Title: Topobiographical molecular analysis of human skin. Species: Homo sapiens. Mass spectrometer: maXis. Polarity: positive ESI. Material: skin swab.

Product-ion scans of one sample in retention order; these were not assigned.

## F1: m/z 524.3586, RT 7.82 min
# m/z	abundance
114.1134	8
119.0786	10
143.0667	10
147.1162	8
149.0079	8
172.1195	8
179.1089	10
193.1898	9
195.1179	10
211.0922	7
267.2620	7
284.1823	8
365.1412	14
366.1372	8
369.3398	7
370.9233	9
381.2987	7
479.3896	14
491.3587	8
521.3419	76
522.3466	100
524.3647	92

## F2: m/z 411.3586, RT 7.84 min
# m/z	abundance
105.0720	9
107.0488	8
115.0497	8
131.0843	9
142.0768	10
147.0800	8
163.1495	8
173.1356	8
185.1509	9
191.1758	8
199.1494	8
248.2479	8
270.1625	8
287.0483	8
352.1707	9
353.8965	9
355.2929	8
379.2400	9
394.3325	11
396.4218	9
409.0989	9
411.3589	100

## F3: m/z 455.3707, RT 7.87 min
# m/z	abundance
107.0741	6
109.0981	6
125.0942	22
165.1619	7
173.1539	7
174.1548	8
197.0472	8
199.1336	12
231.1974	7
239.2353	13
269.0983	7
313.2700	9
314.2789	10
414.7482	9
415.3841	7
417.1161	8
428.3653	8
435.2854	8
438.1896	9
439.3765	7
453.3508	10
455.3723	100

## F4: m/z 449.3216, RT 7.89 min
# m/z	abundance
117.0888	8
125.0905	8
157.0943	9
177.1083	9
196.1189	8
198.1399	8
209.1133	9
227.1733	9
239.1454	8
274.1705	11
286.2237	8
298.2853	9
365.1422	14
386.2997	8
387.2459	8
404.3157	8
417.1526	8
419.2097	9
424.1538	10
433.3610	13
447.3123	15
449.3235	100

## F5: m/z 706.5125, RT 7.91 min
# m/z	abundance
163.0762	5
365.1339	100
366.1371	21
367.1389	4
507.3700	4
702.5751	6
703.4696	4
706.5135	37

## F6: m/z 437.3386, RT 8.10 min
# m/z	abundance
105.0689	7
107.0869	6
109.1002	7
133.1034	8
134.1062	7
153.0859	7
157.0968	7
161.1293	7
165.0750	7
171.1141	6
173.1342	10
185.0968	6
187.1481	14
211.1452	7
212.1565	8
225.1597	6
278.1086	6
377.0402	6
391.3293	6
419.3860	9
435.3255	10
437.3406	100

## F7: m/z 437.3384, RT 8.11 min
# m/z	abundance
119.0855	7
125.0638	7
131.0866	6
156.1066	7
159.1217	13
167.0914	5
173.1355	11
174.0996	5
193.1013	6
195.1373	5
196.1272	5
198.0979	6
213.1278	6
225.1222	6
226.1645	6
231.1368	5
276.1922	5
281.2139	5
323.2484	7
381.2520	6
421.3546	8
437.3393	100

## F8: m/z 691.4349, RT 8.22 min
# m/z	abundance
117.0889	5
123.0816	4
125.0965	6
173.1487	5
209.0801	9
227.1239	9
274.1904	4
359.2320	6
395.2052	4
397.2219	5
413.2173	5
414.2128	7
415.2290	8
484.3678	5
505.3584	6
607.4881	5
653.4659	5
654.4493	6
686.5100	4
688.5004	5
689.4301	7
691.4399	100

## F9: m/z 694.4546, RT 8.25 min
# m/z	abundance
93.0723	5
117.0868	5
125.0965	12
175.0375	5
209.1414	5
211.0943	7
227.1260	6
267.1193	6
339.2264	5
341.3425	6
365.1275	5
379.2473	5
400.2354	5
416.2303	6
417.2396	6
491.3018	6
532.9191	5
677.4636	8
691.4391	14
691.4882	7
692.4637	11
694.4569	100

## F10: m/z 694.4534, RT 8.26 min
# m/z	abundance
107.0785	5
111.0758	6
125.0935	6
150.0998	5
171.1001	8
172.1015	5
211.0987	5
227.1246	8
228.1285	5
339.1790	5
379.2621	8
395.2451	5
416.2400	7
428.7280	6
440.3319	5
654.4308	5
677.4611	6
679.4916	5
691.4336	7
691.4833	7
692.5066	8
694.4553	100

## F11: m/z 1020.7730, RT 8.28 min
# m/z	abundance
100.0828	7
101.0618	9
106.0710	8
133.0607	10
144.0649	7
173.1200	7
173.1550	12
195.1124	7
207.1077	7
238.1596	7
245.1877	9
272.2515	7
277.0521	8
285.2190	8
289.2387	8
319.1901	7
464.8952	11
471.3130	7
854.5767	7
1017.6275	13
1018.8300	7
1020.7759	100

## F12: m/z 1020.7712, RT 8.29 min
# m/z	abundance
99.0809	4
115.1121	9
117.0913	3
173.1524	13
183.1089	4
231.1918	9
251.1037	4
289.2360	3
325.1961	3
335.1666	3
337.3029	3
347.0225	3
407.1713	3
579.4155	3
587.1990	3
590.9870	3
631.7833	3
695.0273	3
789.2697	3
843.5987	4
1018.6705	3
1020.7753	100

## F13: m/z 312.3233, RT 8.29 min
# m/z	abundance
105.0307	6
129.0912	3
133.0332	3
139.9850	3
149.0597	12
187.1149	3
189.1300	3
207.0277	3
209.1931	3
211.1559	3
241.1451	4
268.2674	3
296.2871	3
312.3249	100

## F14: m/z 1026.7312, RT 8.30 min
# m/z	abundance
99.0770	8
109.0608	8
115.1096	8
119.0830	7
173.1462	7
231.1884	7
263.0407	7
269.8556	7
283.2559	16
307.1197	7
365.1414	7
367.1653	7
481.3275	7
503.2051	7
591.3302	7
677.4554	7
978.1545	7
1021.7726	8
1022.7855	29
1023.7936	10
1024.6948	14
1026.7302	100

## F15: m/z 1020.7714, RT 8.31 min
# m/z	abundance
117.0863	4
139.0740	5
155.1074	3
160.1142	4
173.1511	9
189.1603	4
191.0902	4
231.1889	6
233.2063	5
234.1576	4
289.2346	10
291.2170	4
369.3174	4
405.2324	4
405.3324	4
512.2593	4
537.3761	4
720.3650	4
1004.7302	4
1018.6219	5
1018.6915	7
1020.7774	100

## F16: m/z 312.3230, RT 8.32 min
# m/z	abundance
103.0785	9
105.0315	20
123.0843	8
131.0823	7
133.0609	7
135.1213	8
139.9853	6
141.1283	7
149.0591	35
151.1099	7
165.1238	7
213.8979	8
233.2215	7
240.2077	7
293.2043	7
298.8836	7
310.1274	5
312.3248	100

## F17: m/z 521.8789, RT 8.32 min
# m/z	abundance
115.1104	15
117.0933	15
159.1408	13
173.1496	28
175.1336	11
209.1185	11
231.1989	23
243.1935	16
273.2007	11
295.2264	14
298.7393	11
327.7577	11
397.8066	12
510.8903	34
511.3952	48
511.8936	11
513.3718	23
513.8759	35
519.4051	34
519.9070	27
519.9556	11
521.8803	100

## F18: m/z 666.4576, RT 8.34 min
# m/z	abundance
95.0831	12
97.0649	9
133.1029	9
143.1121	9
149.1319	9
163.0812	9
203.1018	10
203.1783	8
223.1284	9
227.1216	10
228.2056	9
323.1489	10
377.2260	10
399.2273	9
423.3481	9
477.3496	10
478.3880	9
599.4315	13
600.4237	10
663.4817	31
664.4765	20
666.4616	100

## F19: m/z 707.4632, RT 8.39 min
# m/z	abundance
119.0916	5
141.0927	6
173.1539	6
201.1626	5
211.0865	5
227.1314	5
251.1414	8
258.0983	5
293.2048	6
364.1769	5
365.1331	100
365.2134	5
366.1373	20
367.1406	6
417.2338	5
430.2462	6
450.2531	6
465.3711	5
688.5026	5
705.3856	5
705.5004	11
707.4676	33

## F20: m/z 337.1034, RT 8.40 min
# m/z	abundance
97.1001	2
113.0561	2
125.0973	3
125.1262	1
128.1240	2
139.1497	2
142.1163	2
150.9778	2
153.1303	2
156.1390	2
187.8744	2
197.1115	2
203.2122	2
223.2054	2
237.2119	2
267.1646	2
282.2719	2
303.3099	2
321.3112	4
335.1783	3
335.2192	2
337.1039	100

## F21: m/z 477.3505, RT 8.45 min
# m/z	abundance
117.0673	7
131.0820	8
145.0975	7
197.1616	7
257.1441	6
277.1446	10
277.9229	6
294.2541	6
329.2958	9
339.1088	6
408.3754	6
436.3809	8
443.3149	6
458.3675	5
475.3464	6
477.3531	100

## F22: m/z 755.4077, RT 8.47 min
# m/z	abundance
95.0849	9
115.1116	20
117.0915	9
121.1026	10
177.1665	9
198.8962	9
243.1745	9
265.1374	8
272.1916	10
275.1327	11
289.2318	10
299.2373	8
302.2161	10
365.1349	100
366.1408	21
426.3882	8
431.2133	11
489.3643	12
501.3690	9
539.4096	10
737.5651	9
755.4153	12

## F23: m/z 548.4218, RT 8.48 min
# m/z	abundance
115.1119	7
117.0917	9
137.0950	9
173.1543	19
195.1387	8
214.1537	7
243.1777	8
269.7131	8
277.2158	9
282.2753	7
291.2133	11
295.2296	16
298.7396	9
327.2249	9
327.7599	8
347.2797	8
375.2474	9
539.9113	34
540.4099	44
542.3875	14
542.8845	21
548.4238	100

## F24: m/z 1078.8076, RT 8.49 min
# m/z	abundance
115.0711	7
141.0715	6
145.1072	6
155.0825	6
163.8614	7
173.1518	12
177.1216	6
179.1063	6
231.1884	5
232.2143	6
233.1666	5
277.1812	7
277.2143	6
353.2388	6
384.2823	6
407.2395	5
409.3204	6
525.9062	6
581.4080	6
829.7452	7
959.5401	6
1078.8146	100

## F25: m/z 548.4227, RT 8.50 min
# m/z	abundance
115.1116	10
117.0919	6
173.1513	21
175.1355	13
231.1903	14
232.1979	6
269.7233	5
270.2248	8
277.2189	10
295.2260	21
298.7382	8
299.2443	5
301.2195	8
313.1909	6
337.1038	8
347.2876	10
539.9124	50
540.4142	36
540.9178	14
542.3896	18
542.8832	9
548.4252	100

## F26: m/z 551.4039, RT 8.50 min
# m/z	abundance
115.1117	33
173.1525	19
174.1601	17
175.1313	15
231.1965	13
233.1772	21
239.2384	29
243.1747	20
295.2260	37
533.4510	22
534.4488	14
534.4838	16
539.9114	42
540.4137	56
540.9186	41
542.3894	57
542.8864	24
548.4261	52
548.9218	63
549.3863	17
549.4308	47
551.4030	100

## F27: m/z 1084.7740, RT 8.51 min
# m/z	abundance
107.0911	5
142.0793	5
175.1269	5
196.1107	5
207.1107	5
249.1103	5
267.1907	5
293.8998	5
376.0914	5
409.2601	5
489.3075	5
644.4038	5
672.3370	5
686.8488	5
950.9805	5
965.2330	5
1080.3290	5
1080.6558	5
1080.8248	25
1081.8271	9
1082.7947	6
1084.7780	100

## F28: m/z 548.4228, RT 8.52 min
# m/z	abundance
115.1104	8
173.1519	17
231.1969	9
233.1725	8
243.1694	10
269.7197	10
277.2124	10
289.2379	7
295.2248	12
298.7390	10
301.7223	7
327.7587	9
330.2367	8
337.0940	8
356.7788	11
537.1268	6
539.9100	70
540.4147	29
540.9174	15
542.3843	15
542.8900	18
548.4238	100

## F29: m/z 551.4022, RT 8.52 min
# m/z	abundance
117.0883	16
173.1523	27
231.1904	14
233.1790	16
272.1945	20
280.1661	12
289.2401	17
299.2375	19
301.2183	13
301.7361	11
327.7682	11
539.9109	72
540.4141	65
540.9111	15
541.9219	12
542.3929	45
542.8921	16
548.4274	23
548.9280	74
549.3708	13
549.4230	46
551.4048	100

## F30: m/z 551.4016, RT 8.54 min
# m/z	abundance
156.9897	18
173.1524	64
175.1313	19
176.1280	18
231.1965	50
233.1798	22
281.1506	21
298.7353	19
330.7406	22
338.1130	20
365.0956	20
365.1344	23
365.2437	23
539.9066	23
540.4149	100
542.3914	77
542.8867	30
543.9087	21
548.4238	45
548.9259	69
549.4225	42
551.4030	98

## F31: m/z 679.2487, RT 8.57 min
# m/z	abundance
103.0723	5
125.0950	4
185.1402	4
337.1034	44
338.1048	7
365.1338	100
366.1368	26
675.4709	6
677.4706	8

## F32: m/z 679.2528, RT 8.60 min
# m/z	abundance
103.0541	4
126.0865	4
133.1020	5
185.1348	4
187.0903	5
213.1133	4
233.1665	6
243.1002	4
277.1480	4
284.2662	7
337.1034	51
338.1057	6
365.1331	100
366.1378	20
367.1395	7
395.3593	4
522.3968	7
662.6186	5
675.4279	5
675.4850	5
676.4518	5
677.4605	6

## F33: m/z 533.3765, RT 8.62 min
# m/z	abundance
109.1025	9
116.1037	7
126.0979	7
133.0884	8
138.1331	10
143.1003	8
147.0393	7
173.1595	7
183.1064	8
215.1472	8
223.1345	10
235.1352	7
241.1917	9
264.8531	8
267.1195	8
279.1944	7
281.2511	7
328.2943	8
337.1099	8
378.3546	9
530.3800	7
533.3810	100

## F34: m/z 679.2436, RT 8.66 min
# m/z	abundance
309.2034	4
337.1035	70
338.1060	15
365.1354	100
366.1368	20
675.4952	4
676.4443	5
676.8505	4
677.4552	5

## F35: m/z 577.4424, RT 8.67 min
# m/z	abundance
115.1122	22
117.0883	14
173.1545	27
175.1323	9
185.1269	9
212.1742	9
227.1946	9
231.1972	8
233.0788	8
301.2081	8
307.7473	8
326.2549	8
337.1021	17
365.1351	15
369.2676	8
568.9343	59
569.4333	39
569.9299	23
570.4380	12
571.4083	12
571.9106	8
577.4436	100

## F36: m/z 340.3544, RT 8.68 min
# m/z	abundance
105.0313	4
109.0090	1
128.0633	1
163.0740	26
164.0805	1
185.1106	1
195.1431	2
198.1793	1
217.1054	2
281.8481	1
283.1848	1
321.2396	1
327.0633	1
338.0614	1
338.1071	17
338.3410	2
340.3571	100

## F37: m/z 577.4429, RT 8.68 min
# m/z	abundance
115.1126	6
117.0926	5
153.0911	4
173.1529	14
231.1927	7
261.1023	4
269.7137	5
272.1862	4
289.1917	4
289.2332	4
298.7386	5
309.2198	4
337.1032	7
365.1295	4
568.9311	35
569.4314	25
569.9357	7
570.4450	5
571.4112	12
571.9178	11
574.4230	5
577.4457	100

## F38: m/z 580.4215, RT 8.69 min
# m/z	abundance
173.1530	13
214.1502	7
215.1617	7
231.1934	15
233.0831	7
233.1721	9
243.1814	6
337.0977	7
536.5732	11
568.9304	25
569.4349	32
569.9369	15
570.1215	7
570.4346	8
571.4059	22
571.9138	11
572.4180	8
577.4480	33
577.9480	56
578.4008	7
578.4540	44
580.4269	100

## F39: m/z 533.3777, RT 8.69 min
# m/z	abundance
74.9194	5
98.9821	5
139.0857	6
166.1190	6
206.0963	5
212.1337	6
217.0790	5
243.1903	6
292.2153	7
337.1069	6
349.1667	5
381.3264	5
447.3938	5
464.3429	5
495.4079	6
496.4041	5
530.3500	3
531.3675	4
533.3806	100

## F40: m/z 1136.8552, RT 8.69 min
# m/z	abundance
147.0826	6
151.1099	5
173.1531	8
174.1602	5
185.1188	5
197.1256	6
231.1946	5
241.1082	4
313.2721	4
365.1371	12
401.8893	4
479.9592	4
521.3890	5
523.4202	5
574.2590	5
574.6831	5
587.4307	4
603.4350	5
686.3752	4
745.3547	5
889.0342	4
1136.8593	100

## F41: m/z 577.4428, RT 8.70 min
# m/z	abundance
115.1113	11
117.0893	7
173.1524	10
185.1349	4
214.1532	4
231.1938	6
233.1725	5
272.2005	4
298.7384	7
313.1945	4
337.1042	7
365.1339	5
366.1363	4
405.3209	4
568.9324	39
569.4334	31
569.9329	13
570.4451	6
571.4055	13
571.9093	6
572.4118	6
577.4471	100

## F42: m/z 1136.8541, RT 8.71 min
# m/z	abundance
117.0932	10
132.9828	4
162.9034	4
167.0710	4
173.1530	8
205.1270	4
227.1795	4
231.1901	5
314.2862	5
337.9716	5
353.2277	4
359.1712	4
393.1528	5
501.2359	5
582.4122	6
676.3073	4
821.7130	4
905.9010	5
949.5405	4
1094.5364	5
1134.8059	5
1136.8600	100

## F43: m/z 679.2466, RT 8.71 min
# m/z	abundance
337.1032	63
338.1060	9
365.1351	100
366.1376	23
676.4915	4
677.4730	5

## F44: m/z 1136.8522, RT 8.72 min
# m/z	abundance
115.0711	5
115.1116	5
117.0953	7
151.1073	5
173.1512	10
200.1572	5
217.0846	5
219.0399	5
231.1952	8
253.2093	6
261.1544	5
354.1061	5
383.0439	6
405.3078	5
409.2760	5
1132.9052	4
1133.7515	4
1133.8810	5
1134.7336	4
1134.9171	4
1135.2739	5
1136.8635	100

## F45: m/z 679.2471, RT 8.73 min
# m/z	abundance
119.0851	5
337.1024	55
338.1037	18
365.1353	100
366.1385	26
367.1446	6
677.4607	5

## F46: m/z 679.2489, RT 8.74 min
# m/z	abundance
337.1036	47
338.1062	18
339.1146	5
365.1336	100
365.2285	6
366.1355	32
367.1403	5
676.4909	5

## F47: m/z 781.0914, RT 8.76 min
# m/z	abundance
115.0810	13
115.1116	26
117.0909	32
125.1372	12
169.1278	14
174.1520	12
231.1866	19
233.1836	12
241.0461	17
337.1016	40
365.1348	43
366.1381	17
447.3006	15
463.2989	13
477.3617	13
583.9031	13
619.4278	14
731.5714	14
777.5375	18
778.5524	29
779.5877	14
781.0935	100

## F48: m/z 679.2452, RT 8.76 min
# m/z	abundance
283.2599	5
337.1019	39
338.1049	12
365.1341	100
366.1371	24
367.1437	7
677.4553	7

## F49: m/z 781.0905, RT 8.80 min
# m/z	abundance
115.1145	20
117.0900	22
137.1042	8
149.1341	11
173.1504	20
175.1308	16
269.7149	14
291.2232	10
337.1043	22
339.2442	8
365.1328	66
366.1312	11
367.1471	12
772.0851	9
772.5762	10
773.0648	10
777.5648	12
778.7397	8
778.9029	8
779.5156	9
779.5610	11
781.0950	100

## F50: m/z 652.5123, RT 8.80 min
# m/z	abundance
97.1039	6
107.0852	6
117.0759	6
121.1003	6
122.1022	6
161.0914	6
161.1293	9
177.1611	5
262.9533	5
284.9871	6
309.1749	5
337.1030	100
338.1050	17
339.1160	10
363.2098	6
412.3577	13
429.3736	7
618.4741	8
619.4679	6
620.4848	7
649.4530	14
650.4786	13

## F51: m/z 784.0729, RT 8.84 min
# m/z	abundance
115.1128	24
117.0920	11
173.1542	29
203.1792	7
207.1392	7
231.1938	26
242.1958	7
301.2181	13
321.1465	7
337.1055	7
365.1350	58
442.3026	9
669.6895	8
772.0844	7
780.1756	7
780.5924	78
781.0892	100
781.2610	8
781.5909	69
782.1005	12
782.5665	15
784.0716	42

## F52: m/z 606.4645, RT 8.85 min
# m/z	abundance
171.1350	19
173.1538	21
175.1363	13
214.1508	14
243.1732	21
261.1067	15
261.1417	13
265.1019	14
267.1540	19
269.7155	14
307.7471	13
313.2789	17
327.7625	14
365.1316	60
423.3604	20
423.4010	13
597.9570	32
598.4463	25
598.9517	25
600.9349	21
603.5371	14
606.4675	100

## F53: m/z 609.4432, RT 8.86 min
# m/z	abundance
115.1122	7
173.1549	12
189.1698	6
209.1183	6
267.1563	13
268.1535	5
270.2232	8
293.2232	5
327.2672	5
393.3459	6
423.3609	100
424.3610	34
577.4854	7
597.9567	13
598.4611	10
600.4297	7
600.9371	6
606.4642	38
606.9670	27
607.4134	5
607.4747	15
609.4496	29

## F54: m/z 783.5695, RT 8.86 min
# m/z	abundance
115.1116	14
117.0895	10
163.0697	6
173.1532	24
185.1360	6
233.1758	8
234.1714	6
311.2151	5
329.2325	7
337.1049	8
365.1356	66
366.1373	21
471.3467	6
503.3478	6
510.4694	6
774.5487	6
775.0599	6
777.6836	6
780.5895	66
781.0933	100
781.5971	69
783.5745	77

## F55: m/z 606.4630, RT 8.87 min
# m/z	abundance
115.1115	7
117.0918	6
173.1531	8
231.1983	4
267.1558	5
270.2234	4
289.2377	3
327.7646	5
337.0982	3
347.2947	3
365.1337	7
366.1364	4
423.3581	6
593.4340	3
597.9533	21
598.4556	19
598.9561	7
601.4307	3
603.3662	3
603.4145	3
604.3616	3
606.4678	100

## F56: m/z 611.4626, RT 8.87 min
# m/z	abundance
115.1086	18
123.1184	9
149.1318	11
173.1507	20
177.1402	11
185.1341	12
214.1562	17
233.1750	14
243.1743	9
267.1581	14
272.1969	16
277.2164	10
286.2241	9
289.2388	10
301.2166	11
423.3609	100
424.3659	51
425.3687	9
600.4432	15
608.9393	20
609.4457	10
609.9556	16

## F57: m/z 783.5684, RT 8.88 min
# m/z	abundance
115.1103	12
117.0898	8
173.1517	25
231.1950	9
283.2701	5
313.2719	6
337.1075	11
365.1348	43
365.1909	5
366.1351	6
367.1425	7
411.3462	7
471.3356	9
472.3566	5
747.5961	6
772.0817	6
780.5915	57
781.0934	100
781.2745	7
781.5984	54
781.7148	5
783.5709	91

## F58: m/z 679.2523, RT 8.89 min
# m/z	abundance
251.0454	6
327.0781	11
337.1038	41
338.1081	19
365.1347	100
366.1380	24
367.1328	5
383.1400	13
384.1423	4
439.2012	12
440.2072	7
663.4533	21
664.4576	7
665.4695	4

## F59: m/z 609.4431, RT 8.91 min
# m/z	abundance
115.1118	9
117.0905	14
173.1515	28
174.1572	7
231.1971	8
232.1852	6
233.1767	11
269.7137	9
289.2361	8
301.2144	9
311.2155	8
327.7618	7
597.9580	23
598.4604	15
598.9612	15
599.4539	8
600.4339	7
600.9395	5
606.4679	84
606.9692	69
607.4681	47
609.4471	100

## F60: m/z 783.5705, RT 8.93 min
# m/z	abundance
115.1101	20
117.0924	12
173.1515	14
176.1325	5
231.1910	5
233.1736	6
289.2393	9
337.1099	4
365.1333	27
366.1441	12
371.2509	7
601.4327	6
770.9561	4
772.5820	5
779.5563	4
780.5941	100
781.0937	98
781.5930	49
781.7276	7
783.5712	82

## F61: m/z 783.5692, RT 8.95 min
# m/z	abundance
115.1114	12
117.0895	17
127.0750	6
173.1535	26
175.1340	8
255.2229	7
311.2153	9
337.1055	8
365.1331	53
366.1389	8
367.1456	9
369.2350	9
405.3235	7
443.8423	10
520.8751	7
711.8895	7
772.5714	9
779.5300	7
780.5922	88
781.0947	70
781.5938	66
783.5695	100

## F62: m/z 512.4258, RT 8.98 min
# m/z	abundance
97.0256	7
99.0430	7
105.0702	7
125.0594	7
133.1015	22
142.0768	7
147.1129	13
157.1008	7
175.1076	12
176.1196	10
177.0968	6
178.8721	6
193.1243	22
196.8296	7
211.1310	100
212.1348	27
213.1452	10
233.1665	7
262.1159	7
265.1762	7
366.1335	7
496.4177	7

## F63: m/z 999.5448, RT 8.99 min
# m/z	abundance
131.0707	6
137.1252	5
202.1224	7
225.0984	5
285.8202	6
289.1778	5
337.1044	100
338.1073	16
339.1012	8
349.2035	5
378.0524	5
530.4020	6
618.4416	6
664.4578	8
683.3930	5
683.4606	5
685.4370	15
686.4340	14
713.4664	6
826.6666	5
985.9419	5
997.7104	7
